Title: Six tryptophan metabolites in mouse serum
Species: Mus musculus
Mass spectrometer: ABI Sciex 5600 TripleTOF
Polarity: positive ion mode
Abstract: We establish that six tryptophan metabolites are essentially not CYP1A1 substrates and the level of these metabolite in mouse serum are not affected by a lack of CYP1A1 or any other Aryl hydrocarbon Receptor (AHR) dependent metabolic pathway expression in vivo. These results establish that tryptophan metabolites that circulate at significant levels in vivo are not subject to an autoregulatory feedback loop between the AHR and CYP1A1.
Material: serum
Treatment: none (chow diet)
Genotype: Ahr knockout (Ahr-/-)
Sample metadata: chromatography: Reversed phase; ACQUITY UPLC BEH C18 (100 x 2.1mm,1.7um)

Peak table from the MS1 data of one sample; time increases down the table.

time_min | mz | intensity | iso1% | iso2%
10.58 | 971.3618 | 1.6e3 | - | -
10.58 | 974.4694 | 1.5e3 | - | -
10.58 | 971.4798 | 1.4e3 | - | -
10.58 | 974.3590 | 1.3e3 | - | -
10.71 | 297.1667 | 2.6e5 | 29 | 3
10.71 | 275.1849 | 1.1e5 | 26 | -
10.71 | 257.1740 | 1.0e5 | - | -
10.71 | 258.1784 | 4.0e4 | 11 | -
10.71 | 593.3281 | 2.6e4 | 33 | -
10.71 | 587.3109 | 1.3e4 | - | -
10.71 | 171.1010 | 1.0e4 | - | -
10.71 | 571.3432 | 5.6e3 | 39 | -
10.71 | 239.1639 | 4.5e3 | - | -
10.75 | 320.2433 | 6.8e3 | 21 | -
10.75 | 328.0973 | 6.6e3 | - | -
10.75 | 369.1226 | 3.1e3 | - | -
10.75 | 313.1407 | 3.0e3 | 24 | -
10.75 | 329.1027 | 2.6e3 | - | -
10.75 | 296.2321 | 2.4e3 | - | -
10.75 | 331.1055 | 2.2e3 | - | -
10.75 | 349.0904 | 1.6e3 | - | -
10.79 | 583.2533 | 4.1e3 | - | -
10.79 | 482.2910 | 3.6e3 | - | -
10.79 | 496.2719 | 1.5e3 | - | -
10.84 | 464.2824 | 6.6e3 | 35 | 10
10.84 | 341.1937 | 3.0e3 | - | -
10.84 | 500.3036 | 2.4e3 | - | -
10.84 | 522.2860 | 1.7e3 | 38 | -
10.88 | 982.2523 | 1.8e3 | - | -
10.92 | 298.1710 | 2.9e4 | - | -
10.92 | 257.1751 | 2.5e4 | 21 | -
10.97 | 517.3023 | 9.3e3 | 34 | -
10.97 | 441.2091 | 5.3e3 | 10 | -
10.97 | 570.2157 | 2.7e3 | - | -
10.97 | 213.1482 | 2.2e3 | - | -
10.97 | 401.2177 | 1.7e3 | - | -
10.97 | 253.1420 | 1.4e3 | - | -
10.97 | 301.2005 | 1.3e3 | - | -
11.01 | 480.2781 | 4.9e4 | 25 | -
11.01 | 498.2887 | 4.2e4 | 28 | 9
